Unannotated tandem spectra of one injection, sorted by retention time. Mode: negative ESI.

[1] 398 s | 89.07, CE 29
                M/Z  relative abundance
---------------------------------------
              88.68                 999
              70.90                   1
              75.98                   1

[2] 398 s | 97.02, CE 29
                M/Z  relative abundance
---------------------------------------
              96.73                 999
              52.75                  36

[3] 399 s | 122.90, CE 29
                M/Z  relative abundance
---------------------------------------
             122.85                 999
             104.71                 154
             103.64                 151
             105.86                  75
              77.68                  74
              58.71                  43
              61.68                  41
              60.90                  32
             102.97                  31
              93.85                  29

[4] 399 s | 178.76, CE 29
                M/Z  relative abundance
---------------------------------------
             134.84                 999
             160.83                 570
             142.80                 198
              88.85                 145
             118.76                 126
             116.86                  80
             158.85                  68
             130.93                  46
             148.81                  46
             112.76                  40

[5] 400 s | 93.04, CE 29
                M/Z  relative abundance
---------------------------------------
              92.85                 999
              73.97                  13
              71.88                   5

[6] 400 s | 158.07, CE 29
                M/Z  relative abundance
---------------------------------------
             158.12                 999
             112.93                  17
             138.94                  17
             111.93                  11

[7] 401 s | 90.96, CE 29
                M/Z  relative abundance
---------------------------------------
              90.97                 999
              89.20                  35

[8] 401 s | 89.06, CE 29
                M/Z  relative abundance
---------------------------------------
              88.74                 999
              74.87                   2

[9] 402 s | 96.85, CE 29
                M/Z  relative abundance
---------------------------------------
              96.74                 999
              52.75                  37

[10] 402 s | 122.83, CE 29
                M/Z  relative abundance
---------------------------------------
             122.90                 999
             104.84                 105
              59.79                  79
              77.62                  66
             103.76                  58
             102.79                  56
              74.69                  33

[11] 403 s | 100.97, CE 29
                M/Z  relative abundance
---------------------------------------
             100.73                 999
              81.82                  14
              72.80                  11
              56.76                  10
              73.88                   1

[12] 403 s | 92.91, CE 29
                M/Z  relative abundance
---------------------------------------
              92.78                 999
              59.94                   3
              72.91                   2

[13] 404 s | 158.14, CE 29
                M/Z  relative abundance
---------------------------------------
             158.09                 999
             112.83                  23
             138.88                  12
             110.94                   5
             129.02                   5

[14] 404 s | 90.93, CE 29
                M/Z  relative abundance
---------------------------------------
              90.88                 999
              89.89                 260

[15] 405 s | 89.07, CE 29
                M/Z  relative abundance
---------------------------------------
              88.74                 999
              70.90                   1
              61.04                   1

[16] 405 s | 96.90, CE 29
                M/Z  relative abundance
---------------------------------------
              96.72                 999
              52.64                  29

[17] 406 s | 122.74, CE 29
                M/Z  relative abundance
---------------------------------------
             122.95                 999
             104.84                 143
              93.89                  49
              59.73                  45
              90.78                  40
              94.88                  31
             105.87                  28
              78.93                  16
              92.90                  14
             107.94                   9

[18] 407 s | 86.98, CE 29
                M/Z  relative abundance
---------------------------------------
              86.69                 999
              85.86                 108

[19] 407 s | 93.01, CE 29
                M/Z  relative abundance
---------------------------------------
              92.90                 999
              73.84                  19

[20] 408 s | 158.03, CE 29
                M/Z  relative abundance
---------------------------------------
             157.97                 999
             112.79                  19
             139.98                   6
             128.88                   6
             113.88                   5

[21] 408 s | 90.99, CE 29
                M/Z  relative abundance
---------------------------------------
              90.80                 999
              88.85                  21
              70.95                   2

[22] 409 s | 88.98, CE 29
                M/Z  relative abundance
---------------------------------------
              88.85                 999
              88.05                  98

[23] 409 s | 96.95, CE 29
                M/Z  relative abundance
---------------------------------------
              96.65                 999
              52.73                  28

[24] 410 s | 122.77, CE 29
                M/Z  relative abundance
---------------------------------------
             122.84                 999
             103.94                 160
             104.80                 106
              59.71                  49
              77.85                  42
              94.93                  16

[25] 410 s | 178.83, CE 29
                M/Z  relative abundance
---------------------------------------
             134.78                 999
             160.84                 289
             143.06                  79
              88.89                  59
             178.94                  39
             118.71                  38

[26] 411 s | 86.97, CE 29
                M/Z  relative abundance
---------------------------------------
              86.69                 999
              85.74                  59

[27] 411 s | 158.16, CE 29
                M/Z  relative abundance
---------------------------------------
             158.05                 999
             138.98                  18
             112.91                  14
             141.05                   8
              96.97                   6
             112.08                   6
             113.92                   5

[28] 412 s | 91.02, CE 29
                M/Z  relative abundance
---------------------------------------
              90.91                 999
              89.85                 152

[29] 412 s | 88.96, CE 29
                M/Z  relative abundance
---------------------------------------
              88.72                 999
              76.09                   1

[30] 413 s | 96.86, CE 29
                M/Z  relative abundance
---------------------------------------
              96.82                 999
              52.76                  31

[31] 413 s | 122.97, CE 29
                M/Z  relative abundance
---------------------------------------
             122.88                 999
             104.89                 204
             103.81                 114
              61.85                  54
              59.85                  50
              58.75                  39
              77.88                  37
             105.76                  31
              92.98                  17

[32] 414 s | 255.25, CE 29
                M/Z  relative abundance
---------------------------------------
             255.27                 999
             237.15                 200
             238.06                 157
             240.85                 132
             213.01                  86
             243.04                  83
             241.54                  79
             235.94                  75
             232.73                  71
             149.01                  65

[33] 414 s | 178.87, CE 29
                M/Z  relative abundance
---------------------------------------
             134.68                 999
             160.83                 243
             142.89                  93
             118.77                  62
              88.82                  57
             179.08                  45

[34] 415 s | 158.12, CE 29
                M/Z  relative abundance
---------------------------------------
             158.03                 999
             112.83                  23
             139.02                  14
             128.88                   7

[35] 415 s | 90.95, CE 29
                M/Z  relative abundance
---------------------------------------
              90.83                 999
              88.91                  16
              71.96                   2

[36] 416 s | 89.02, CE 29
                M/Z  relative abundance
---------------------------------------
              88.73                 999
              87.79                  42

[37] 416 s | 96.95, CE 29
                M/Z  relative abundance
---------------------------------------
              96.80                 999
              52.71                  32

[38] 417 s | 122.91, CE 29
                M/Z  relative abundance
---------------------------------------
             122.74                 999
              78.70                 128
              77.85                  62
             104.85                  56
             103.79                  52
              61.69                  27

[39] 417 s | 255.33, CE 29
                M/Z  relative abundance
---------------------------------------
             255.23                 999
             237.09                 466
             234.20                 203
             211.02                 165
             230.54                 156
             193.99                  88
             241.93                  74
             179.10                  74
             246.85                  68
             212.88                  66

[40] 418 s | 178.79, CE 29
                M/Z  relative abundance
---------------------------------------
             134.93                 999
             134.27                 178
             160.93                 149
             142.96                 101
             118.95                  60
              88.70                  52
             158.81                  41
             179.04                  41

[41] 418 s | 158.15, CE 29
                M/Z  relative abundance
---------------------------------------
             158.10                 999
             112.98                  18
             138.77                  18
             114.08                   6
             140.99                   6
             111.90                   5

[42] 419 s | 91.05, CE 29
                M/Z  relative abundance
---------------------------------------
              90.89                 999
              88.84                  22
              70.80                  10

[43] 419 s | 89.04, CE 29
                M/Z  relative abundance
---------------------------------------
              88.85                 999
              74.90                   2
              58.90                   1

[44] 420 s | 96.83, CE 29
                M/Z  relative abundance
---------------------------------------
              96.74                 999
              52.74                  29

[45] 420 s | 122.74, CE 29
                M/Z  relative abundance
---------------------------------------
             122.96                 999
             104.80                  58
              92.65                  55
              58.68                  43
              77.94                  41
              94.80                  34
              78.84                  32
              93.94                  14
              88.89                  12
             103.88                  10

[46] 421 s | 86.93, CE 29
                M/Z  relative abundance
---------------------------------------
              86.77                 999
              85.82                  88

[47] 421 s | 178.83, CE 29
                M/Z  relative abundance
---------------------------------------
             134.75                 999
             160.70                 253
             143.00                 118
             118.79                  63
              88.80                  53
             133.75                  48
             116.85                  32
              86.77                  31
             158.84                  31
             130.75                  31

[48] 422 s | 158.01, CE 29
                M/Z  relative abundance
---------------------------------------
             158.00                 999
             112.98                  26
             138.96                  18

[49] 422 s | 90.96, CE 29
                M/Z  relative abundance
---------------------------------------
              90.75                 999
              89.77                 153

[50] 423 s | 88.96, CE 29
                M/Z  relative abundance
---------------------------------------
              88.75                 999
              74.96                   1
              58.91                   1

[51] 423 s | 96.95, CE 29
                M/Z  relative abundance
---------------------------------------
              96.84                 999
              52.75                  31

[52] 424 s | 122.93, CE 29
                M/Z  relative abundance
---------------------------------------
             122.91                 999
             104.88                 100
              93.98                  56
              59.90                  39
              58.74                  29
              78.79                  24
             101.90                  23
              62.91                  14

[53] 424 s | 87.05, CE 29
                M/Z  relative abundance
---------------------------------------
              86.59                 999

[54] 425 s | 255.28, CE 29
                M/Z  relative abundance
---------------------------------------
             255.22                 999
             237.30                 415
             241.98                 168
             211.21                 122
             242.75                  86
             225.89                  81
             168.92                  75
             209.10                  66
             240.89                  65
             227.10                  59

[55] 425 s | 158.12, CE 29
                M/Z  relative abundance
---------------------------------------
             158.14                 999
             112.73                  28
             139.00                  20
             140.96                   9
             140.10                   6
             128.87                   5

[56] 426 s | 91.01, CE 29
                M/Z  relative abundance
---------------------------------------
              90.79                 999
              88.66                  12

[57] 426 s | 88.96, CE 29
                M/Z  relative abundance
---------------------------------------
              88.79                 999
              87.77                  50

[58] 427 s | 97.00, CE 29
                M/Z  relative abundance
---------------------------------------
              96.75                 999
              52.74                  28

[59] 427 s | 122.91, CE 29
                M/Z  relative abundance
---------------------------------------
             122.82                 999
             104.76                 161
             103.83                 120
              77.94                 110
              59.73                  77
              93.78                  76
              92.92                  46
             107.86                  38
             105.68                  38
              60.67                  30

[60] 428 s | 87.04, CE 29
                M/Z  relative abundance
---------------------------------------
              86.75                 999
              85.84                  62

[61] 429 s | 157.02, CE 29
                M/Z  relative abundance
---------------------------------------
             156.95                 999
             138.84                  40
             112.86                  37
             111.92                   6

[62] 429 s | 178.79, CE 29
                M/Z  relative abundance
---------------------------------------
             134.90                 999
             160.85                 278
             134.28                 193
             142.96                  90
             130.94                  51
              88.69                  42
             119.07                  42
             149.09                  37

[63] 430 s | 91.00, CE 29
                M/Z  relative abundance
---------------------------------------
              90.66                 999
              71.90                   1

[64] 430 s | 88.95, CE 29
                M/Z  relative abundance
---------------------------------------
              88.66                 999
              87.69                  49

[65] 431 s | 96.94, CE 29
                M/Z  relative abundance
---------------------------------------
              96.63                 999
              52.69                  35

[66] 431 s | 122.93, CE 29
                M/Z  relative abundance
---------------------------------------
             122.93                 999
             104.85                  97
             103.96                  85
              77.90                  79
              78.87                  27
              93.82                  25
              59.84                  23
              89.77                  22

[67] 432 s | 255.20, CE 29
                M/Z  relative abundance
---------------------------------------
             255.23                 999
             237.05                 406
             245.23                 176
             246.15                 117
             242.87                 115
             242.23                 112
             232.20                  98
             211.09                  85
             225.49                  52
             241.32                  28

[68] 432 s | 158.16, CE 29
                M/Z  relative abundance
---------------------------------------
             158.01                 999
             112.86                  27
             139.00                  19
             140.97                   9
             139.91                   6
             110.98                   6
             113.87                   5

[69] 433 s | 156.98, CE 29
                M/Z  relative abundance
---------------------------------------
             157.09                 999
             112.86                  31
             139.04                  20
             110.82                  10
             137.89                   6

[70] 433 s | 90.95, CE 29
                M/Z  relative abundance
---------------------------------------
              90.91                 999
              88.89                  17
              70.78                  12

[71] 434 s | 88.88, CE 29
                M/Z  relative abundance
---------------------------------------
              88.80                 999
              70.99                   1

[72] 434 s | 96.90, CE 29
                M/Z  relative abundance
---------------------------------------
              96.67                 999
              52.70                  28

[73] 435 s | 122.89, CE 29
                M/Z  relative abundance
---------------------------------------
             122.85                 999
             103.86                  56
              77.81                  44
              61.63                  28
             105.01                  28
              92.90                  27
              59.79                  26
             106.00                  23
              93.94                  22
              58.97                  21

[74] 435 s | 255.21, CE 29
                M/Z  relative abundance
---------------------------------------
             255.20                 999
             237.04                 434
             241.83                 174
             232.91                 109
             193.20                 108
             211.18                 107
             234.09                  99
             195.31                  99
             241.01                  85
             243.04                  77

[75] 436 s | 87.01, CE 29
                M/Z  relative abundance
---------------------------------------
              86.76                 999
              85.99                  96

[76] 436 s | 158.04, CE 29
                M/Z  relative abundance
---------------------------------------
             158.03                 999
             112.82                  34
             138.94                  20
             116.77                  10
              96.87                   7

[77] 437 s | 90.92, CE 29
                M/Z  relative abundance
---------------------------------------
              90.72                 999
              89.15                  19

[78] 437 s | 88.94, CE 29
                M/Z  relative abundance
---------------------------------------
              88.74                 999
              74.97                   1
              75.88                   1

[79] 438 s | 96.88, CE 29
                M/Z  relative abundance
---------------------------------------
              96.68                 999
              52.76                  34

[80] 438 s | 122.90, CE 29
                M/Z  relative abundance
---------------------------------------
             122.84                 999
             104.81                 115
             103.75                  98
              77.90                  53
              93.95                  38
             105.67                  37
              89.97                  33
              78.78                  26
             101.85                  21

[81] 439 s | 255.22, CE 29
                M/Z  relative abundance
---------------------------------------
             255.06                 999
             240.87                 242
             237.14                 212
             232.52                 110
             238.13                 107
             245.87                 103
             181.04                  59
             242.96                  59
             227.99                  47
             234.50                  46

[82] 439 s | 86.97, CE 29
                M/Z  relative abundance
---------------------------------------
              86.70                 999
              85.83                  72

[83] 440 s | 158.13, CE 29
                M/Z  relative abundance
---------------------------------------
             158.02                 999
             113.01                  31
             139.00                  20
             128.93                  12
             111.05                   8

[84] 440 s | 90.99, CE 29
                M/Z  relative abundance
---------------------------------------
              90.82                 999
              89.10                  11
              60.92                   2

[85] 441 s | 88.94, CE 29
                M/Z  relative abundance
---------------------------------------
              88.72                 999
              87.79                  59

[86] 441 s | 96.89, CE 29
                M/Z  relative abundance
---------------------------------------
              96.66                 999
              52.69                  35

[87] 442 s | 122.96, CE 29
                M/Z  relative abundance
---------------------------------------
             122.79                 999
              93.85                  53
             104.93                  49
              59.58                  43
              79.68                  41
              58.68                  28
             103.86                  27
              77.96                  10
             103.05                   5

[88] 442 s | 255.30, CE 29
                M/Z  relative abundance
---------------------------------------
             255.24                 999
             237.38                 341
             210.91                 195
             235.97                 113
             231.92                 107
             220.55                  74
             227.04                  70
             193.05                  67
             209.26                  62
             245.05                  61

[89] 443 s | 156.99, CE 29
                M/Z  relative abundance
---------------------------------------
             156.93                 999
             138.92                  39
             112.87                  34
             110.96                   9

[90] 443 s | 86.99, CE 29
                M/Z  relative abundance
---------------------------------------
              86.72                 999
              85.93                  99

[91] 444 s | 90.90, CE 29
                M/Z  relative abundance
---------------------------------------
              90.87                 999
              89.15                  17

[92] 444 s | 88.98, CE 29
                M/Z  relative abundance
---------------------------------------
              88.77                 999
              70.94                   2

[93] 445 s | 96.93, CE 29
                M/Z  relative abundance
---------------------------------------
              96.85                 999
              52.77                  33

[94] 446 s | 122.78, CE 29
                M/Z  relative abundance
---------------------------------------
             122.84                 999
              77.70                  67
             104.74                  51
             103.71                  27
              59.85                  25
              76.56                  23
              93.73                  23
             105.76                  20
              91.94                  13
             102.89                  12

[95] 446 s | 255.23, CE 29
                M/Z  relative abundance
---------------------------------------
             255.20                 999
             237.12                 324
             244.79                 242
             245.92                 228
             210.79                 165
             225.41                  85
             211.69                  67
             230.75                  64
             246.58                  63
             241.00                  60

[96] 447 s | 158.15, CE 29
                M/Z  relative abundance
---------------------------------------
             157.92                 999
             112.92                  35
             138.89                  31
              96.86                   7
             140.92                   6
             110.86                   6
             113.97                   6

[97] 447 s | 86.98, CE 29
                M/Z  relative abundance
---------------------------------------
              86.62                 999

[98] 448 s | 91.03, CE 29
                M/Z  relative abundance
---------------------------------------
              90.72                 999
              88.85                  16

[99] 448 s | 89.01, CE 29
                M/Z  relative abundance
---------------------------------------
              88.69                 999
              87.99                  99

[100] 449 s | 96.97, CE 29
                M/Z  relative abundance
---------------------------------------
              96.69                 999
              52.74                  34

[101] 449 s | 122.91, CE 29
                M/Z  relative abundance
---------------------------------------
             122.88                 999
             104.90                  83
              77.68                  80
             103.97                  77
             101.99                  12
              61.92                   8

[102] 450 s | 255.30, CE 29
                M/Z  relative abundance
---------------------------------------
             255.20                 999
             237.22                 154
             241.43                 117
             242.88                  86
             210.91                  82
             232.04                  81
             246.62                  70
             234.28                  61
             236.41                  61
             238.24                  52

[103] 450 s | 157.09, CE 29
                M/Z  relative abundance
---------------------------------------
             157.03                 999
             138.98                  43
             112.83                  34
             112.11                  10
             110.87                   8

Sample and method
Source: Nicotiana tabacum
Sample: method: LC-MS negative ion mode, Thermo LTQ; strain: White Burley; material: leaf
Dataset: M-CMV infected Nicotiana tabacum
